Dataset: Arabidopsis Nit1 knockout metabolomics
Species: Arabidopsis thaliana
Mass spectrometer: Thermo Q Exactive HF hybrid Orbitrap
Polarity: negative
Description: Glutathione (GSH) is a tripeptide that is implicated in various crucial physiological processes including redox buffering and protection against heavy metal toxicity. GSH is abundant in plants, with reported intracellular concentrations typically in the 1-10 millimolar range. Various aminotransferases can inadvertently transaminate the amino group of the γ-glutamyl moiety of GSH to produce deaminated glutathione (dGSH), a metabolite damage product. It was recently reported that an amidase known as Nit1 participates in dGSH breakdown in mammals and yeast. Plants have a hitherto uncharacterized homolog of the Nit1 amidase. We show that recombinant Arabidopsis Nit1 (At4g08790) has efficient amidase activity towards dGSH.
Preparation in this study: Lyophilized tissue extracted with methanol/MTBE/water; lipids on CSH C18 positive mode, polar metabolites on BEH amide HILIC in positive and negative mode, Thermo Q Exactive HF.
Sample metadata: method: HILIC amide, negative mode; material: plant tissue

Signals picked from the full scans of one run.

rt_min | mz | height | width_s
1.01 | 148.0506 | 4.7e5 | 3
1.01 | 299.2593 | 2.9e5 | 2
1.01 | 146.0350 | 2.7e5 | 3
1.01 | 161.0457 | 2.7e5 | 2
1.02 | 293.1795 | 2.1e6 | 2
1.02 | 138.0121 | 7.2e5 | 2
1.02 | 337.2057 | 4.3e5 | 2
1.02 | 92.0241 | 3.8e5 | 2
1.02 | 135.0189 | 3.4e5 | 2
1.02 | 226.1082 | 2.8e5 | 2
1.03 | 138.0186 | 6.7e5 | 2
1.03 | 120.0192 | 3.5e5 | 2
1.03 | 268.9430 | 2.8e5 | 2
1.03 | 131.0007 | 2.5e5 | 1
1.03 | 300.1144 | 2.3e5 | 3
1.03 | 122.0349 | 2.7e6 | 2
1.03 | 95.0238 | 2.6e6 | 1
1.03 | 109.0396 | 2.3e6 | 2
1.03 | 206.9965 | 1.2e6 | 2
1.03 | 157.0398 | 8.5e5 | 2
1.03 | 279.1637 | 5.7e5 | 2
1.03 | 108.0191 | 5.1e5 | 2
1.03 | 121.0283 | 3.8e5 | 1
1.03 | 69.0081 | 3.5e5 | 2
1.03 | 155.8733 | 3.2e5 | 3
1.03 | 81.0081 | 3.0e5 | 2
1.03 | 135.0111 | 2.3e5 | 2
1.04 | 145.0478 | 3.8e6 | 2
1.04 | 106.0399 | 1.6e6 | 2
1.04 | 221.0452 | 1.2e6 | 2
1.04 | 98.0235 | 1.2e6 | 2
1.04 | 428.0924 | 1.1e6 | 2
1.04 | 309.1744 | 8.8e5 | 2
1.04 | 171.0556 | 7.9e5 | 2
1.04 | 218.8169 | 3.9e5 | 1
1.04 | 220.8139 | 2.8e5 | 1
1.05 | 84.9853 | 3.0e6 | 2
1.05 | 92.0242 | 6.2e5 | 2
1.06 | 95.0239 | 8.1e5 | 2
1.06 | 285.8410 | 6.2e5 | 3
1.06 | 174.0553 | 5.1e5 | 2
1.06 | 224.0926 | 4.5e5 | 2
1.06 | 213.0037 | 2.7e5 | 2
1.06 | 178.8797 | 2.7e6 | 5
1.06 | 121.0284 | 2.3e6 | 2
1.06 | 158.9239 | 1.1e6 | 2
1.06 | 158.9002 | 8.3e5 | 3
1.06 | 200.8806 | 5.5e5 | 4
1.06 | 154.9137 | 4.7e5 | 3
1.06 | 227.8654 | 4.1e5 | 3
1.06 | 142.9523 | 3.5e5 | 4
1.06 | 201.8760 | 3.4e5 | 4
1.06 | 155.9056 | 3.4e5 | 3
1.06 | 381.2320 | 2.7e5 | 2
1.06 | 197.8861 | 2.2e5 | 3
1.07 | 138.9396 | 1.5e6 | 3
1.07 | 187.0507 | 8.1e5 | 2
1.07 | 393.0766 | 2.6e5 | 2
1.08 | 162.9816 | 6.2e5 | 2
1.08 | 191.0191 | 3.5e5 | 4
1.08 | 169.0135 | 3.0e5 | 2
1.09 | 264.8300 | 2.4e6 | 2
1.09 | 440.0660 | 1.6e6 | 2
1.09 | 184.0510 | 1.1e6 | 3
1.09 | 266.8267 | 9.5e5 | 2
1.09 | 191.0490 | 7.5e5 | 2
1.09 | 231.0509 | 6.7e5 | 3
1.09 | 353.2006 | 4.8e5 | 2
1.09 | 147.0475 | 2.7e5 | 2
1.10 | 61.9870 | 3.0e6 | 3
1.10 | 206.8542 | 1.0e6 | 5
1.10 | 241.8235 | 9.1e5 | 3
1.10 | 243.8204 | 6.6e5 | 3
1.10 | 208.8507 | 3.4e5 | 5
1.11 | 339.2655 | 2.2e6 | 2
1.11 | 107.0239 | 1.6e6 | 2
1.11 | 218.8169 | 5.9e5 | 3
1.11 | 220.8139 | 5.7e5 | 3
1.11 | 402.2613 | 3.6e5 | 3
1.11 | 176.0346 | 3.3e5 | 3
1.11 | 375.2424 | 2.8e5 | 2
1.11 | 160.9036 | 2.7e5 | 3
1.11 | 301.8350 | 2.7e5 | 2
1.11 | 411.0574 | 1.1e6 | 3
1.11 | 183.8477 | 6.8e5 | 4
1.11 | 278.8287 | 4.5e5 | 3
1.11 | 185.8447 | 4.3e5 | 4
1.11 | 176.8741 | 3.8e5 | 3
1.11 | 280.8255 | 3.1e5 | 3
1.12 | 61.9870 | 3.9e6 | 1
1.12 | 98.0236 | 2.1e6 | 2
1.12 | 164.0112 | 4.6e5 | 2
1.12 | 73.0282 | 4.2e5 | 2
1.12 | 211.0609 | 2.7e5 | 2
1.12 | 255.0544 | 2.6e5 | 2
1.12 | 265.0833 | 2.3e5 | 3
1.13 | 116.9274 | 6.6e5 | 8
1.13 | 257.8193 | 6.5e5 | 3
1.13 | 255.8223 | 5.9e5 | 3
1.13 | 160.8411 | 5.6e5 | 3
1.13 | 106.0399 | 5.6e5 | 2
1.13 | 162.8382 | 5.4e5 | 4
1.13 | 120.0556 | 4.3e5 | 2
1.13 | 187.8604 | 2.9e5 | 3
1.13 | 397.2268 | 2.8e5 | 2
1.13 | 297.0254 | 2.2e5 | 2
1.14 | 112.9869 | 1.7e6 | 2
1.14 | 311.1689 | 8.9e5 | 2
1.14 | 115.9196 | 6.0e5 | 4
1.14 | 318.1250 | 3.5e5 | 2
1.14 | 119.9458 | 3.2e5 | 5
1.14 | 92.0242 | 2.7e5 | 2
1.15 | 72.9917 | 1.5e6 | 2
1.15 | 108.0443 | 2.6e5 | 2
1.15 | 177.0550 | 2.3e5 | 2
1.15 | 84.0078 | 4.0e6 | 2
1.15 | 146.9957 | 6.0e5 | 2
1.15 | 75.0074 | 4.6e5 | 1
1.15 | 221.0816 | 2.4e5 | 2
1.16 | 164.8990 | 4.1e6 | 2
1.16 | 259.0032 | 3.3e6 | 3
1.16 | 145.0133 | 2.1e6 | 2
1.16 | 154.9977 | 1.7e6 | 2
1.16 | 363.9307 | 1.5e6 | 2
1.16 | 89.0232 | 1.5e6 | 2
1.16 | 103.0025 | 1.3e6 | 2
1.16 | 365.9272 | 1.0e6 | 2
1.16 | 166.8961 | 6.6e5 | 2
1.16 | 219.0143 | 6.0e5 | 2
1.16 | 139.9979 | 5.9e5 | 2
1.16 | 182.0088 | 5.6e5 | 2
1.16 | 134.8936 | 5.6e5 | 8
1.16 | 71.0125 | 4.7e5 | 2
1.16 | 111.0076 | 4.4e5 | 2
1.16 | 360.8621 | 3.7e5 | 3
1.16 | 302.1301 | 3.7e5 | 2
1.16 | 94.0286 | 3.5e5 | 2
1.16 | 362.8590 | 3.2e5 | 2
1.16 | 128.9818 | 2.9e5 | 1
1.16 | 332.1408 | 2.9e5 | 2
1.16 | 299.9451 | 2.3e5 | 2
1.17 | 347.0258 | 3.9e6 | 2
1.17 | 149.9679 | 7.1e5 | 2
1.17 | 198.0039 | 3.2e5 | 2
1.17 | 228.9988 | 2.8e5 | 2
1.17 | 576.1286 | 5.4e5 | 2
1.17 | 586.1576 | 4.6e5 | 2
1.17 | 540.1518 | 3.7e5 | 2
1.18 | 177.9905 | 2.1e6 | 2
1.18 | 197.8074 | 1.6e6 | 6
1.18 | 195.8103 | 1.4e6 | 6
1.18 | 179.9876 | 6.9e5 | 2
1.18 | 540.2280 | 6.8e5 | 2
1.18 | 205.0098 | 4.6e5 | 2
1.18 | 132.8668 | 4.3e5 | 5
1.18 | 208.9692 | 4.3e5 | 2
1.19 | 411.0573 | 4.0e6 | 2
1.19 | 108.0192 | 1.7e6 | 2
1.19 | 419.0673 | 4.5e5 | 2
1.19 | 155.8732 | 3.5e5 | 6
1.19 | 134.8639 | 2.4e5 | 5
1.20 | 167.0341 | 2.8e6 | 2
1.20 | 208.8498 | 8.9e5 | 2
1.20 | 206.8519 | 7.7e5 | 2
1.20 | 255.8223 | 7.1e5 | 3
1.20 | 257.8193 | 6.2e5 | 3
1.20 | 187.8604 | 4.0e5 | 2
1.20 | 183.8477 | 2.5e5 | 5
1.20 | 164.8353 | 2.5e5 | 3
1.20 | 189.8574 | 2.5e5 | 2
1.20 | 210.8470 | 2.3e5 | 2
1.21 | 370.0701 | 2.2e6 | 3
1.21 | 397.0890 | 9.7e5 | 1
1.21 | 151.0391 | 5.9e5 | 2
1.21 | 526.2121 | 2.8e5 | 2
1.21 | 137.8970 | 2.3e5 | 4
1.22 | 91.0024 | 1.7e6 | 4
1.22 | 334.0935 | 1.5e6 | 2
1.22 | 270.2077 | 8.3e5 | 2
1.22 | 380.0990 | 5.1e5 | 2
1.22 | 332.1407 | 3.6e5 | 2
1.22 | 274.0724 | 3.5e5 | 2
1.22 | 146.9376 | 3.2e5 | 12
1.22 | 119.9064 | 3.2e5 | 3
1.22 | 242.0824 | 3.0e5 | 2
1.22 | 165.9960 | 3.0e5 | 2
1.22 | 241.0742 | 2.7e5 | 2
1.22 | 243.1601 | 2.6e5 | 2
1.22 | 299.8752 | 2.2e6 | 2
1.22 | 316.7392 | 1.7e6 | 2
1.22 | 344.7134 | 1.3e6 | 2
1.22 | 563.5541 | 8.6e5 | 2
1.22 | 380.7142 | 8.4e5 | 2
1.22 | 318.7375 | 8.4e5 | 2
1.22 | 226.8300 | 8.0e5 | 2
1.22 | 216.0146 | 7.1e5 | 3
1.22 | 296.9532 | 6.0e5 | 2
1.22 | 381.9433 | 5.2e5 | 2
1.22 | 471.6182 | 5.1e5 | 2
1.22 | 101.9326 | 4.0e5 | 10
